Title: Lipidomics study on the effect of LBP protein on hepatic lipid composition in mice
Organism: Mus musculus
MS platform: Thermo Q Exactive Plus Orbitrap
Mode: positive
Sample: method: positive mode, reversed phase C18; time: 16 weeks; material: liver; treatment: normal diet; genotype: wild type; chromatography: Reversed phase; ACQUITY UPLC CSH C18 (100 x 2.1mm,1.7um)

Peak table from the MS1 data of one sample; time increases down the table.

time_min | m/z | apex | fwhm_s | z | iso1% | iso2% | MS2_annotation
0.41 | 758.573 | 2.3e6 | 6 | 1 | 47 | - | PC 34:2, C42H80NO8P [M+H]+
0.41 | 760.588 | 2.2e6 | 6 | 1 | 43 | - | PC 34:1, C42H82NO8P [M+H]+
0.41 | 782.573 | 1.7e6 | 6 | 1 | 49 | - |
0.41 | 806.573 | 1.5e6 | 7 | 1 | 54 | - | C46H81NO8P+
0.89 | 527.161 | 1.2e7 | 8 | 1 | 21 | 5 |
0.89 | 239.226 | 1.7e6 | 5 | - | - | - |
0.91 | 365.107 | 4.4e7 | 7 | 1 | 13 | 3 |
0.91 | 633.189 | 5.8e6 | 5 | 1 | 26 | - |
0.91 | 269.089 | 5.4e6 | 7 | 1 | 11 | - | C10H12N4O5 [M+H]+
0.91 | 707.225 | 4.3e6 | 5 | 1 | 28 | - |
0.91 | 364.123 | 3.3e6 | 5 | - | - | - |
0.93 | 258.111 | 3.0e7 | 7 | 1 | 9 | 1 |
0.93 | 381.081 | 2.9e7 | 9 | 1 | 14 | 6 |
0.93 | 268.105 | 8.9e6 | 5 | 1 | 12 | - |
0.93 | 522.205 | 6.4e6 | 8 | 1 | 25 | 6 |
0.93 | 543.135 | 5.5e6 | 8 | 1 | 23 | 8 |
0.93 | 211.070 | 4.6e6 | 5 | - | - | - | C7H12N2O4 [M+Na]+
0.93 | 323.040 | 3.7e6 | 7 | - | - | - |
0.93 | 559.153 | 3.6e6 | 5 | 1 | 26 | - | C20H24N8NaO10+
0.93 | 469.099 | 3.2e6 | 7 | 1 | 14 | - |
0.93 | 332.098 | 3.2e6 | 7 | 1 | 13 | - | C12H15N5NaO5+
0.93 | 230.097 | 3.0e6 | 8 | 1 | 10 | - | C9H16N3O2S+
0.93 | 307.065 | 2.7e6 | 5 | 1 | 10 | - |
0.93 | 417.247 | 2.0e6 | 5 | - | - | - |
0.93 | 380.097 | 1.9e6 | 9 | - | - | - |
0.93 | 266.076 | 1.9e6 | 8 | - | - | - |
0.93 | 319.138 | 1.8e6 | 5 | - | - | - |
0.93 | 512.104 | 1.5e6 | 9 | 1 | 25 | - |
0.94 | 291.071 | 5.9e7 | 7 | 1 | 10 | 1 |
0.94 | 244.080 | 1.7e7 | 8 | 1 | 8 | - |
0.94 | 250.095 | 8.0e6 | 5 | 1 | 11 | - |
0.94 | 531.312 | 6.3e6 | 8 | 1 | 30 | - |
0.94 | 360.151 | 4.1e6 | 9 | 1 | 13 | - |
0.94 | 514.286 | 3.7e6 | 7 | 1 | 33 | - |
0.94 | 252.079 | 3.5e6 | 7 | - | - | - |
0.94 | 575.127 | 3.4e6 | 7 | 1 | 26 | - |
0.94 | 496.275 | 3.1e6 | 8 | 1 | 34 | - |
0.94 | 359.205 | 2.2e6 | 5 | - | - | - |
0.94 | 227.044 | 2.0e6 | 5 | - | - | - |
0.94 | 528.079 | 1.9e6 | 8 | 1 | 26 | - |
0.94 | 342.141 | 1.7e6 | 9 | - | - | - |
0.96 | 307.045 | 1.7e8 | 5 | 1 | 11 | 7 |
0.96 | 480.280 | 1.2e7 | 9 | 1 | 27 | 3 |
0.96 | 516.301 | 9.8e6 | 8 | 1 | 28 | 4 |
0.96 | 268.053 | 7.7e6 | 7 | 1 | 12 | 11 |
0.96 | 304.177 | 3.8e6 | 7 | 1 | 15 | - | CAR 7:1;O2, C14H25NO6 [M+H]+
0.96 | 427.110 | 3.1e6 | 5 | 1 | 21 | - |
0.96 | 641.317 | 2.7e6 | 7 | 1 | 31 | - |
0.96 | 204.124 | 2.4e6 | 9 | - | - | - |
0.96 | 210.135 | 2.3e6 | 5 | - | - | - |
0.96 | 248.150 | 2.2e6 | 7 | - | - | - | CAR 4:0;O, C11H21NO5 [M+H]+
0.98 | 533.328 | 3.5e7 | 8 | 1 | 30 | - |
0.98 | 498.291 | 1.0e7 | 8 | 1 | 29 | 3 |
0.98 | 554.257 | 7.4e6 | 7 | 1 | 32 | 11 |
0.98 | 538.283 | 7.3e6 | 7 | 1 | 31 | - |
0.98 | 462.269 | 5.9e6 | 8 | 1 | 35 | - |
0.98 | 265.113 | 3.8e6 | 16 | 1 | 14 | 5 | C12H17N4OS+
0.98 | 257.148 | 3.0e6 | 6 | 1 | 11 | 23 | C10H22N2NaO4+
0.98 | 576.239 | 2.6e6 | 6 | 1 | 37 | - |
0.98 | 203.151 | 1.8e6 | 18 | - | - | - | C8H19N4O2+
1.00 | 280.093 | 2.6e7 | 9 | 1 | 8 | - | C8H20NO6P [M+Na]+
1.00 | 260.054 | 7.7e6 | 9 | 1 | 8 | 7 |
1.00 | 203.054 | 2.6e6 | 8 | - | - | - |
1.00 | 282.050 | 2.3e6 | 10 | 1 | 8 | - |
1.00 | 464.285 | 2.3e6 | 11 | 1 | 27 | - |
1.02 | 296.067 | 5.3e7 | 9 | 1 | 9 | 7 | C8H20NO6P [M+K]+
1.02 | 500.307 | 1.8e6 | 12 | 1 | 38 | - |
1.02 | 517.333 | 1.6e6 | 12 | 1 | 37 | - |
1.10 | 425.138 | 3.1e7 | 9 | 1 | 26 | 6 |
1.10 | 897.734 | 2.0e6 | 29 | 1 | 62 | - |
1.10 | 895.719 | 1.7e6 | 34 | 1 | 63 | - |
1.13 | 387.182 | 1.5e7 | 10 | 1 | 25 | 3 |
1.13 | 404.208 | 6.1e6 | 10 | 1 | 25 | 4 | C22H30NO6+
1.13 | 266.153 | 1.5e6 | 10 | 1 | 14 | - |
1.15 | 432.240 | 1.0e7 | 11 | 1 | 28 | 5 | C24H34NO6+
1.15 | 477.382 | 4.7e6 | 12 | 1 | 30 | 5 |
1.15 | 393.287 | 4.0e6 | 9 | 1 | 22 | 3 |
1.15 | 376.261 | 3.2e6 | 9 | 1 | 21 | - |
1.15 | 463.366 | 2.0e6 | 12 | 1 | 28 | - |
1.17 | 453.169 | 1.6e7 | 12 | 1 | 27 | 7 |
1.19 | 415.213 | 1.2e7 | 11 | 1 | 28 | 4 |
1.22 | 460.271 | 6.3e6 | 12 | 1 | 29 | - | C26H38NO6+
1.24 | 318.301 | 8.6e6 | 11 | 1 | 22 | 2 |
1.26 | 274.275 | 5.5e7 | 9 | 1 | 17 | 1 |
1.30 | 230.249 | 2.0e6 | 11 | 1 | 15 | - |
1.32 | 288.291 | 4.8e6 | 12 | 1 | 18 | 2 | C17H38NO2+
1.46 | 336.231 | 2.2e6 | 15 | 1 | 19 | 7 |
1.50 | 518.327 | 1.8e6 | 12 | 1 | 36 | - | LPC 18:3, C26H48NO7P [M+H]+
1.53 | 606.299 | 1.1e7 | 11 | 1 | 32 | 10 |
1.57 | 568.342 | 2.4e7 | 11 | 1 | 33 | 7 | LPC 22:6, C30H50NO7P [M+H]+
1.57 | 334.216 | 1.5e6 | 22 | 1 | 18 | 6 |
1.59 | 582.298 | 1.7e7 | 12 | 1 | 29 | 9 |
1.59 | 526.295 | 8.0e6 | 12 | 1 | 32 | 7 | LPE 22:6, C27H44NO7P [M+H]+
1.59 | 590.324 | 3.7e6 | 12 | 1 | 35 | 8 |
1.62 | 544.342 | 4.3e7 | 11 | 1 | 32 | 6 | LPC 20:4, C28H50NO7P [M+H]+
1.62 | 494.326 | 1.2e7 | 12 | 1 | 27 | 5 |
1.62 | 566.324 | 6.8e6 | 12 | 1 | 31 | - |
1.62 | 532.282 | 4.0e6 | 12 | 1 | 26 | 8 |
1.64 | 516.309 | 2.2e6 | 13 | 1 | 25 | - |
1.66 | 758.572 | 1.8e6 | 5 | 1 | 44 | - |
1.68 | 520.342 | 7.9e7 | 12 | 1 | 30 | 5 | LPC 18:2, C26H50NO7P [M+H]+
1.68 | 558.298 | 2.1e7 | 13 | 1 | 30 | 9 |
1.68 | 502.295 | 1.4e7 | 11 | 1 | 29 | 5 |
1.68 | 316.322 | 2.2e6 | 16 | 1 | 20 | - | C19H42NO2+
1.71 | 542.324 | 1.4e7 | 12 | 1 | 31 | - |
1.75 | 478.295 | 3.8e6 | 13 | 1 | 25 | 5 |
1.82 | 546.358 | 6.3e6 | 12 | 1 | 34 | 6 | LPC 20:3, C28H52NO7P [M+H]+
2.05 | 534.298 | 2.3e7 | 12 | 1 | 26 | 9 |
2.05 | 586.312 | 1.6e6 | 12 | 1 | 33 | - |
2.07 | 518.324 | 4.2e7 | 13 | 1 | 27 | - |
2.07 | 580.295 | 1.5e6 | 12 | 1 | 35 | - |
2.09 | 496.342 | 2.8e8 | 11 | 1 | 27 | 5 |
2.09 | 1013.659 | 6.1e6 | 9 | 1 | 58 | 22 | C48H100N2NaO14P2+
2.09 | 991.677 | 2.3e6 | 9 | 1 | 53 | 22 | C48H101N2O14P2+
2.11 | 1039.675 | 1.9e6 | 12 | 1 | 57 | 25 |
2.13 | 522.357 | 4.6e7 | 16 | 1 | 29 | 6 | LPC 18:1, C26H52NO7P [M+H]+
2.15 | 560.314 | 4.1e6 | 16 | 1 | 25 | 10 |
2.18 | 454.295 | 1.8e7 | 11 | 1 | 21 | 4 | LPE 16:0, C21H44NO7P [M+H]+
2.18 | 544.340 | 8.4e6 | 16 | 1 | 31 | 4 | LPC 18:1, C26H52NO7P [M+Na]+
2.18 | 476.277 | 1.8e6 | 11 | 1 | 24 | - |
2.29 | 480.311 | 8.9e6 | 11 | 1 | 25 | 4 | LPE 18:1, C23H46NO7P [M+H]+
2.29 | 583.327 | 2.5e6 | 12 | 1 | 29 | 7 |
2.29 | 601.338 | 2.5e6 | 12 | 1 | 34 | 6 |
2.42 | 510.358 | 1.8e6 | 12 | 1 | 30 | 5 |
2.61 | 280.265 | 4.5e6 | 17 | 1 | 21 | 2 |
2.89 | 546.355 | 1.1e7 | 11 | 1 | 30 | 5 | C26H54NNaO7P+
2.89 | 562.329 | 2.9e6 | 10 | 1 | 28 | 8 |
2.91 | 524.373 | 7.1e7 | 12 | 1 | 29 | 5 | LPC 18:0, C26H54NO7P [M+H]+
2.98 | 256.264 | 5.1e6 | 11 | 1 | 17 | 1 | C16H34NO+
2.98 | 550.389 | 1.7e6 | 12 | 1 | 33 | 7 | LPC 20:1, C28H56NO7P [M+H]+
3.07 | 482.326 | 1.7e7 | 12 | 1 | 26 | 4 |
3.09 | 504.308 | 2.3e6 | 12 | 1 | 27 | 6 |
3.16 | 282.280 | 3.0e7 | 19 | 1 | 19 | 2 |
3.16 | 563.554 | 2.9e6 | 16 | 1 | 40 | 8 |
3.16 | 270.317 | 1.5e6 | 11 | 1 | 18 | - |
3.32 | 408.310 | 1.7e6 | 9 | 1 | 22 | 5 |
4.40 | 284.296 | 2.0e6 | 14 | 1 | 20 | - |
4.54 | 310.312 | 2.4e6 | 11 | 1 | 22 | 3 |
6.12 | 338.343 | 1.9e7 | 7 | 1 | 25 | 3 |
6.12 | 675.680 | 2.6e6 | 7 | 1 | 53 | 13 |
7.08 | 758.573 | 1.5e6 | 4 | 1 | 46 | - | PC 34:2, C42H80NO8P [M+H]+
7.10 | 874.789 | 6.0e6 | 6 | 1 | 61 | - |
7.10 | 876.804 | 5.7e6 | 6 | 1 | 59 | 22 |
7.10 | 872.774 | 2.0e6 | 6 | 1 | 58 | - |
7.10 | 848.774 | 1.9e6 | 6 | 1 | 52 | - | TG 50:2, C53H98O6 [M+NH4]+
7.10 | 902.820 | 1.7e6 | 6 | 1 | 64 | - | TG 54:3, C57H104O6 [M+NH4]+
7.10 | 900.805 | 1.6e6 | 6 | 1 | 61 | - |
7.27 | 876.804 | 4.4e6 | 5 | 1 | 53 | 20 | TG 52:2, C55H102O6 [M+NH4]+
7.27 | 874.789 | 4.2e6 | 5 | 1 | 60 | - |
7.38 | 804.558 | 2.5e6 | 8 | 1 | 52 | 45 | C46H78NO8P [M+H]+
7.43 | 876.804 | 6.1e6 | 5 | 1 | 55 | 21 |
7.43 | 874.789 | 6.0e6 | 5 | 1 | 61 | - |
7.43 | 872.774 | 2.0e6 | 5 | 1 | 60 | - |
7.43 | 902.820 | 2.0e6 | 5 | 1 | 64 | - | TG 54:3, C57H104O6 [M+NH4]+
7.43 | 848.773 | 1.8e6 | 5 | 1 | 57 | - | TG 50:2, C53H98O6 [M+NH4]+
7.43 | 900.804 | 1.8e6 | 5 | 1 | 57 | - |
7.49 | 778.542 | 1.6e6 | 7 | 1 | 47 | - | C44H76NO8P [M+H]+
7.56 | 780.557 | 7.5e6 | 8 | 1 | 49 | 14 | C44H78NO8P [M+H]+
7.59 | 876.803 | 7.8e6 | 5 | 1 | 57 | 22 | TG 52:2, C55H102O6 [M+NH4]+
7.59 | 874.789 | 7.7e6 | 5 | 1 | 60 | - |
7.59 | 872.774 | 2.4e6 | 5 | 1 | 58 | - |
7.59 | 902.819 | 2.3e6 | 5 | 1 | 57 | - | TG 54:3, C57H104O6 [M+NH4]+
7.59 | 848.773 | 2.2e6 | 5 | 1 | 54 | - | TG 50:2, C53H98O6 [M+NH4]+
7.59 | 900.804 | 2.2e6 | 5 | 1 | 61 | - |
7.61 | 854.573 | 5.2e6 | 5 | 1 | 54 | 17 | C50H81NO8P+
7.63 | 804.557 | 1.3e7 | 8 | 1 | 55 | 22 | C46H78NO8P [M+H]+
7.63 | 826.539 | 1.8e6 | 8 | 1 | 51 | 18 | C46H78NO8P [M+Na]+
7.73 | 808.516 | 4.0e6 | 10 | 1 | 51 | 14 | PS 38:6, C44H74NO10P [M+H]+
7.73 | 512.506 | 2.5e6 | 7 | 1 | 34 | - |
7.82 | 754.542 | 3.0e6 | 7 | 1 | 47 | 14 |
7.88 | 830.573 | 3.7e7 | 7 | 1 | 54 | 16 |
7.88 | 876.563 | 2.3e7 | 7 | 1 | 50 | 15 |
7.88 | 876.803 | 2.3e7 | 5 | 1 | 56 | 21 |
7.88 | 874.789 | 2.2e7 | 5 | 1 | 63 | - |
7.88 | 599.506 | 1.7e7 | 5 | 1 | 42 | 10 |
7.88 | 881.518 | 8.9e6 | 7 | 1 | 56 | 15 |
7.88 | 859.536 | 7.8e6 | 7 | 1 | 53 | 14 |
7.88 | 872.774 | 7.0e6 | 5 | 1 | 57 | - |
7.88 | 848.773 | 6.6e6 | 5 | 1 | 55 | - | TG 50:2, C53H98O6 [M+NH4]+
7.88 | 902.819 | 6.5e6 | 5 | 1 | 62 | - | TG 54:3, C57H104O6 [M+NH4]+
7.88 | 900.804 | 5.9e6 | 5 | 1 | 68 | - |
7.88 | 852.555 | 5.0e6 | 8 | 1 | 57 | 17 |
7.88 | 850.787 | 4.1e6 | 5 | 1 | 49 | - |
7.88 | 898.788 | 3.6e6 | 7 | - | - | - |
7.88 | 846.758 | 2.8e6 | 7 | - | - | - |
7.88 | 903.500 | 2.6e6 | 7 | 1 | 47 | 13 |
7.88 | 760.587 | 2.6e6 | 11 | - | - | - |
7.88 | 852.803 | 2.6e6 | 5 | 1 | 48 | - |
7.88 | 758.572 | 2.4e6 | 5 | - | - | - |
7.88 | 904.590 | 1.9e6 | 14 | 1 | 59 | 15 |
7.95 | 780.557 | 3.7e7 | 7 | 1 | 50 | 14 | C44H78NO8P [M+H]+
7.95 | 802.539 | 6.3e6 | 7 | 1 | 48 | - | C44H78NO8P [M+Na]+
7.95 | 762.510 | 5.7e6 | 7 | 1 | 51 | 14 | PE 38:7, C43H72NO8P [M+H]+
7.97 | 902.579 | 9.0e6 | 7 | 1 | 55 | - | PI 38:5, C47H81O13P [M+NH4]+
7.97 | 625.522 | 5.6e6 | 7 | 1 | 46 | 11 |
7.97 | 907.534 | 3.8e6 | 7 | 1 | 49 | 16 |
7.97 | 885.552 | 2.7e6 | 7 | 1 | 55 | 16 | C47H81O13P [M+H]+
8.00 | 804.556 | 3.4e6 | 7 | 1 | 47 | - | PC 38:7, C46H78NO8P [M+H]+
8.00 | 752.523 | 1.9e6 | 7 | 1 | 44 | - |
8.02 | 730.541 | 1.2e7 | 7 | 1 | 45 | 12 | C40H77NO8P+
8.04 | 784.516 | 5.1e6 | 10 | 1 | 46 | 13 | PS 36:4, C42H74NO10P [M+H]+
8.04 | 575.506 | 3.0e6 | 7 | 1 | 41 | 9 |
8.04 | 857.519 | 2.2e6 | 5 | 1 | 47 | - |
8.09 | 792.557 | 3.7e6 | 7 | 1 | 50 | 15 | C45H79NO8P+
8.16 | 756.557 | 1.0e8 | 7 | 1 | 46 | 12 |
8.16 | 778.539 | 1.5e7 | 8 | 1 | 48 | - |
8.16 | 878.578 | 2.6e6 | 7 | 1 | 48 | 20 |
8.16 | 846.527 | 2.3e6 | 10 | 1 | 47 | 14 |
8.16 | 794.513 | 2.1e6 | 8 | 1 | 45 | 19 |
8.16 | 601.522 | 1.7e6 | 7 | 1 | 51 | 13 | C39H70O5 [M+H-H2O]+
8.18 | 806.572 | 7.0e7 | 7 | 1 | 53 | 15 | C46H81NO8P+
8.18 | 788.525 | 3.2e6 | 7 | 1 | 46 | 17 | PE 40:8, C45H74NO8P [M+H]+
8.18 | 876.803 | 3.1e6 | 5 | 1 | 57 | 27 | TG 52:2, C55H102O6 [M+NH4]+
8.18 | 874.789 | 2.8e6 | 5 | 1 | 60 | - |
8.20 | 828.554 | 1.2e7 | 7 | 1 | 50 | - | C46H80NO8P [M+Na]+
8.20 | 844.528 | 1.8e6 | 7 | 1 | 56 | - |
8.20 | 818.572 | 1.7e6 | 7 | 1 | 51 | 11 | C47H81NO8P+
8.20 | 896.542 | 1.6e6 | 7 | 1 | 52 | 14 |
8.23 | 780.556 | 3.0e7 | 6 | 1 | 46 | - |
8.23 | 802.539 | 5.7e6 | 6 | 1 | 53 | - | C44H78NO8P [M+Na]+
8.27 | 738.510 | 6.7e6 | 6 | 1 | 47 | 13 | PE 36:5, C41H72NO8P [M+H]+
8.34 | 878.579 | 2.2e6 | 7 | 1 | 52 | 14 | PI 36:3, C45H81O13P [M+NH4]+
8.34 | 601.522 | 1.8e6 | 7 | 1 | 41 | - | C39H70O5 [M+H-H2O]+
8.39 | 782.573 | 1.1e8 | 6 | 1 | 49 | 13 |
8.39 | 804.554 | 1.8e7 | 6 | 1 | 49 | - |
8.39 | 872.542 | 2.7e6 | 7 | 1 | 41 | 18 |
8.39 | 820.529 | 2.4e6 | 6 | 1 | 48 | 27 |
8.41 | 768.557 | 4.8e6 | 7 | 1 | 48 | 12 |
8.46 | 714.510 | 3.3e6 | 7 | 1 | 43 | 10 | PE 34:3, C39H72NO8P [M+H]+
8.48 | 832.589 | 3.3e6 | 8 | 1 | 53 | 22 | PC 40:7, C48H82NO8P [M+H]+
8.50 | 764.526 | 5.1e6 | 7 | 1 | 47 | - | PE 38:6, C43H74NO8P [M+H]+
8.55 | 794.573 | 2.8e6 | 8 | 1 | 47 | 14 | C45H81NO8P+
8.55 | 738.511 | 2.7e6 | 7 | 1 | 45 | - | PE 36:5, C41H72NO8P [M+H]+
8.60 | 756.557 | 4.3e7 | 8 | 1 | 46 | 13 |
8.60 | 778.539 | 7.7e6 | 7 | 1 | 47 | - |
8.62 | 744.557 | 1.6e7 | 7 | 1 | 45 | 12 | C41H78NO8P [M+H]+
8.62 | 766.538 | 2.5e6 | 7 | 1 | 47 | - |
8.64 | 876.803 | 6.4e6 | 7 | 1 | 55 | - | TG 52:2, C55H102O6 [M+NH4]+
8.64 | 874.789 | 6.1e6 | 8 | - | - | - |
8.67 | 844.528 | 6.7e6 | 9 | 1 | 51 | 22 |
8.67 | 896.542 | 5.5e6 | 9 | 1 | 55 | 17 |
8.67 | 829.056 | 5.4e6 | 8 | 1 | 23 | - |
8.69 | 806.572 | 1.1e9 | 5 | 1 | 51 | 16 | C46H81NO8P+
8.69 | 828.554 | 6.6e7 | 8 | 1 | 51 | 15 | C46H80NO8P [M+Na]+
8.69 | 1612.136 | 2.6e7 | 5 | 1 | 106 | 59 |
8.69 | 201.640 | 1.3e7 | 5 | 2 | 15 | - |
8.69 | 1634.117 | 7.7e6 | 5 | 1 | 118 | 56 |
8.69 | 201.891 | 6.8e6 | 5 | - | - | - |
8.69 | 201.646 | 6.5e6 | 5 | 2 | 12 | - |
8.69 | 1231.336 | 3.9e6 | 5 | 2 | 156 | - |
8.69 | 201.897 | 3.1e6 | 6 | - | - | - |
8.69 | 817.560 | 2.3e6 | 7 | 2 | 95 | - |
8.69 | 1624.125 | 2.2e6 | 5 | 2 | 100 | - |
8.69 | 1635.621 | 1.9e6 | 5 | 2 | 221 | - |
8.69 | 1637.131 | 1.8e6 | 6 | 1 | 94 | - |
8.69 | 825.544 | 1.6e6 | 6 | 2 | 110 | - |
8.71 | 740.526 | 5.0e6 | 8 | - | - | - | PE 36:4, C41H74NO8P [M+H]+
8.71 | 301.543 | 1.6e6 | 6 | - | - | - |
8.73 | 770.573 | 8.7e6 | 12 | 1 | 47 | 12 | C43H81NO8P+
8.77 | 922.558 | 2.0e6 | 7 | 1 | 61 | - |
8.80 | 832.588 | 1.7e8 | 8 | 1 | 53 | 15 | C48H82NO8P [M+H]+
8.80 | 854.570 | 2.5e7 | 7 | 1 | 51 | 15 | C48H82NO8P [M+Na]+
8.80 | 874.789 | 3.1e6 | 8 | 1 | 57 | - |
8.80 | 870.544 | 2.9e6 | 7 | 1 | 49 | 24 |
8.80 | 208.144 | 1.9e6 | 7 | 2 | 15 | - |
8.82 | 703.578 | 1.5e8 | 7 | 1 | 44 | 11 |
8.82 | 725.560 | 2.2e7 | 7 | 1 | 44 | 11 |
8.82 | 741.531 | 2.1e6 | 8 | 1 | 42 | 13 |
8.84 | 706.541 | 1.1e7 | 7 | 1 | 44 | 9 | PC 30:0, C38H76NO8P [M+H]+
8.86 | 836.547 | 4.0e7 | 7 | 1 | 50 | 16 | PS 40:6, C46H78NO10P [M+H]+
8.86 | 369.353 | 3.4e6 | 8 | 1 | 31 | - |
8.86 | 752.526 | 2.1e6 | 7 | 1 | 48 | - | PE 37:5, C42H74NO8P [M+H]+
8.88 | 858.529 | 3.9e6 | 8 | 1 | 55 | 16 | C46H78NO10P [M+Na]+
8.88 | 792.556 | 3.1e6 | 7 | 1 | 52 | - |
8.95 | 754.539 | 1.6e7 | 5 | 1 | 44 | - |
8.95 | 876.804 | 1.5e7 | 4 | 1 | 56 | - | TG 52:2, C55H102O6 [M+NH4]+
8.95 | 536.168 | 8.2e6 | 7 | 1 | 46 | 31 |
8.95 | 858.603 | 3.3e6 | 6 | 1 | 55 | 21 |
8.95 | 904.832 | 2.0e6 | 4 | 1 | 44 | - | TG 54:2, C57H106O6 [M+NH4]+
8.95 | 852.804 | 1.7e6 | 4 | - | - | - |
8.97 | 732.557 | 2.0e8 | 6 | 1 | 46 | 11 |
8.97 | 804.554 | 2.5e7 | 11 | 1 | 52 | - |
8.97 | 786.507 | 5.6e6 | 6 | 1 | 44 | 14 |
8.97 | 820.529 | 2.8e6 | 5 | 1 | 48 | - |
8.99 | 1514.121 | 9.8e6 | 5 | 1 | 86 | 51 |
8.99 | 1528.043 | 3.7e6 | 6 | 1 | 85 | - |
8.99 | 910.554 | 2.1e6 | 11 | 1 | 50 | - |
8.99 | 794.064 | 1.9e6 | 6 | - | - | - |
9.01 | 782.572 | 2.1e9 | 6 | 1 | 49 | 13 |
9.01 | 764.526 | 2.0e8 | 6 | 1 | 49 | 13 | PE 38:6, C43H74NO8P [M+H]+
9.01 | 904.594 | 8.5e7 | 6 | 1 | 54 | 18 |
9.01 | 1564.136 | 6.6e7 | 5 | 1 | 104 | 50 |
9.01 | 627.538 | 6.2e7 | 6 | 1 | 46 | 12 |
9.01 | 887.568 | 2.8e7 | 6 | 1 | 50 | 22 |
9.01 | 1546.090 | 1.6e7 | 6 | 1 | 91 | 54 |
9.01 | 1651.085 | 6.3e6 | 5 | 1 | 76 | 50 |
9.01 | 1669.133 | 5.7e6 | 5 | 1 | 90 | 59 |
9.01 | 932.625 | 2.0e6 | 7 | 1 | 64 | - |
9.01 | 341.306 | 1.7e6 | 8 | - | - | - |
9.03 | 301.543 | 3.3e6 | 9 | - | - | - |
9.06 | 1590.151 | 8.1e6 | 5 | 1 | 105 | - |
9.06 | 909.550 | 4.8e6 | 11 | - | - | - |
9.06 | 1540.135 | 3.4e6 | 6 | 1 | 88 | 43 |
9.06 | 301.549 | 2.4e6 | 10 | - | - | - |
9.08 | 876.804 | 1.6e7 | 5 | 1 | 55 | - | TG 52:2, C55H102O6 [M+NH4]+
9.08 | 902.820 | 4.2e6 | 4 | - | - | - |
9.08 | 1572.105 | 1.6e6 | 6 | 1 | 106 | 62 |
9.09 | 808.588 | 3.0e8 | 8 | 1 | 50 | 14 |
9.09 | 790.541 | 4.4e7 | 6 | 1 | 50 | 16 | PE 40:7, C45H76NO8P [M+H]+
9.09 | 466.537 | 8.2e6 | 5 | 1 | 32 | - |
9.09 | 820.587 | 3.3e6 | 8 | - | - | - | C47H82NO8P [M+H]+
9.09 | 202.144 | 3.1e6 | 8 | 2 | 12 | - |
9.09 | 202.150 | 2.0e6 | 6 | - | - | - |
9.09 | 1616.169 | 1.8e6 | 8 | 1 | 92 | - |
9.09 | 202.394 | 1.6e6 | 8 | - | - | - |
9.12 | 830.570 | 2.9e7 | 5 | 1 | 54 | - |
9.12 | 846.544 | 3.8e6 | 5 | 1 | 40 | 67 |
9.16 | 577.521 | 5.4e6 | 8 | 1 | 39 | - | C37H69O4+
9.16 | 766.563 | 4.7e6 | 6 | 1 | 52 | - | PG 34:1, C40H77O10P [M+NH4]+
9.18 | 780.554 | 5.1e7 | 10 | 1 | 49 | - |
9.18 | 796.528 | 4.1e6 | 13 | 1 | 57 | - |
9.18 | 1566.155 | 3.7e6 | 6 | 1 | 94 | - |
9.18 | 1159.337 | 3.4e6 | 7 | 2 | 136 | - |
9.18 | 603.537 | 3.3e6 | 6 | 1 | 48 | - | C39H71O4+
9.18 | 880.595 | 3.3e6 | 7 | 1 | 53 | - | PI 36:2, C45H83O13P [M+NH4]+
9.18 | 781.057 | 3.2e6 | 5 | - | - | - |
9.18 | 540.537 | 1.8e6 | 6 | - | - | - |
9.20 | 812.547 | 2.5e7 | 9 | 1 | 48 | 17 |
9.20 | 769.564 | 2.8e6 | 7 | 2 | 131 | - |
9.20 | 1570.107 | 2.6e6 | 5 | 1 | 93 | - |
9.20 | 1543.597 | 2.6e6 | 5 | 1 | 95 | - |
9.20 | 1538.619 | 2.0e6 | 6 | 1 | 90 | - |
9.20 | 777.546 | 1.5e6 | 9 | 2 | 105 | - |
9.22 | 758.572 | 2.9e9 | 6 | 1 | 46 | 12 | C42H81NO8P+
9.22 | 1516.136 | 1.3e8 | 6 | 1 | 95 | 46 |
9.22 | 1538.118 | 7.1e6 | 7 | 1 | 110 | 88 |
9.22 | 1527.122 | 2.0e6 | 9 | 2 | 176 | - |
9.22 | 379.029 | 1.7e6 | 5 | - | - | - |
9.26 | 1542.151 | 1.3e7 | 6 | 1 | 79 | 39 |
9.26 | 834.603 | 6.8e6 | 8 | 1 | 54 | 21 | PC 40:6, C48H84NO8P [M+H]+
9.28 | 874.789 | 7.9e6 | 4 | - | - | - |
9.28 | 876.803 | 7.9e6 | 4 | - | - | - | TG 52:2, C55H102O6 [M+NH4]+
9.28 | 820.588 | 6.5e6 | 8 | 1 | 54 | 13 | C47H82NO8P [M+H]+
9.28 | 301.542 | 3.6e6 | 10 | - | - | - |
9.28 | 1564.134 | 3.3e6 | 5 | 1 | 86 | - |
9.28 | 793.560 | 2.5e6 | 4 | 2 | 105 | - |
9.28 | 1172.845 | 1.7e6 | 6 | - | - | - |
9.31 | 784.588 | 4.1e8 | 8 | 1 | 48 | 13 |
9.31 | 806.570 | 3.4e7 | 8 | 1 | 46 | - |
9.31 | 705.593 | 4.4e6 | 6 | 1 | 41 | - | C39H82N2O6P+
9.31 | 1568.168 | 3.7e6 | 5 | 1 | 102 | 53 |
9.31 | 690.509 | 1.8e6 | 5 | 1 | 36 | - |
9.31 | 874.557 | 1.6e6 | 5 | 1 | 62 | - |
9.33 | 1524.105 | 3.3e6 | 5 | 1 | 112 | 54 |
9.33 | 822.544 | 3.1e6 | 8 | 1 | 56 | 30 |
9.33 | 1546.087 | 2.0e6 | 5 | 1 | 106 | 54 |
9.33 | 1498.091 | 1.6e6 | 5 | 1 | 85 | - |
9.35 | 740.526 | 1.1e8 | 5 | 1 | 47 | 12 | PE 36:4, C41H74NO8P [M+H]+
9.35 | 762.507 | 1.2e7 | 7 | 1 | 45 | - | C41H74NNaO8P+
9.35 | 1480.042 | 3.2e6 | 5 | 1 | 93 | - |
9.35 | 784.499 | 2.6e6 | 10 | 1 | 44 | - |
9.35 | 1502.023 | 1.7e6 | 5 | 1 | 87 | - |
9.37 | 792.594 | 2.7e6 | 7 | 1 | 52 | 18 | PC O-38:6, C46H82NO7P [M+H]+
9.44 | 766.541 | 7.5e7 | 7 | 1 | 48 | 13 | PE 38:5, C43H76NO8P [M+H]+
9.44 | 788.522 | 1.2e7 | 7 | 1 | 46 | 14 |
9.44 | 796.588 | 4.8e6 | 7 | 1 | 53 | 12 |
9.44 | 720.557 | 4.7e6 | 5 | 1 | 47 | - | C39H79NO8P+
9.44 | 876.804 | 4.3e6 | 5 | 1 | 55 | - | TG 52:2, C55H102O6 [M+NH4]+
9.44 | 874.789 | 3.6e6 | 5 | 1 | 57 | - |
9.44 | 818.609 | 2.3e6 | 7 | 1 | 42 | - |
9.44 | 810.506 | 1.9e6 | 8 | 1 | 47 | - |
9.44 | 1532.074 | 1.6e6 | 5 | 1 | 93 | 57 |
9.46 | 830.570 | 6.6e6 | 8 | 1 | 51 | - |
9.48 | 808.587 | 4.8e7 | 8 | 1 | 52 | - |
9.48 | 906.610 | 7.6e6 | 5 | 1 | 51 | 13 | PI 38:3, C47H85O13P [M+NH4]+
9.48 | 629.554 | 5.5e6 | 5 | 1 | 45 | 11 |
9.48 | 889.583 | 2.6e6 | 5 | 1 | 53 | - |
9.48 | 911.565 | 2.5e6 | 5 | 1 | 50 | 15 |
9.53 | 784.588 | 2.8e8 | 7 | 1 | 50 | 14 |
9.53 | 806.570 | 3.8e7 | 8 | 1 | 50 | - |
9.53 | 822.544 | 4.2e6 | 8 | 1 | 56 | 24 |
9.53 | 766.578 | 3.2e6 | 7 | 1 | 53 | 9 | C44H81NO7P+
9.53 | 874.558 | 2.4e6 | 8 | 1 | 51 | 17 |
9.53 | 1568.170 | 1.6e6 | 7 | 1 | 109 | - |
9.53 | 807.072 | 1.6e6 | 7 | 1 | 28 | - |
9.55 | 716.526 | 5.6e7 | 7 | 1 | 44 | 10 | PE 34:2, C39H74NO8P [M+H]+
9.55 | 746.573 | 2.2e7 | 7 | 1 | 46 | 10 | C41H80NO8P [M+H]+
9.55 | 738.508 | 8.3e6 | 7 | 1 | 49 | - |
9.55 | 748.531 | 3.9e6 | 7 | 1 | 50 | 15 |
9.57 | 876.803 | 1.7e7 | 5 | 1 | 57 | 24 | TG 52:2, C55H102O6 [M+NH4]+
9.57 | 874.789 | 1.5e7 | 5 | 1 | 61 | - |
9.57 | 902.819 | 5.3e6 | 5 | 1 | 58 | - | TG 54:3, C57H104O6 [M+NH4]+
9.57 | 872.773 | 4.5e6 | 5 | - | - | - |
9.57 | 900.804 | 4.4e6 | 5 | 1 | 56 | - |
9.57 | 848.773 | 4.1e6 | 5 | - | - | - |
9.57 | 850.788 | 3.0e6 | 5 | 1 | 57 | - |
9.57 | 760.490 | 2.1e6 | 7 | 1 | 42 | - |
9.57 | 852.804 | 2.1e6 | 5 | 1 | 62 | - |
9.59 | 810.603 | 2.9e7 | 11 | 1 | 53 | 15 | C46H84NO8P [M+H]+
9.61 | 796.588 | 1.3e7 | 7 | 1 | 52 | 13 | C45H83NO8P+
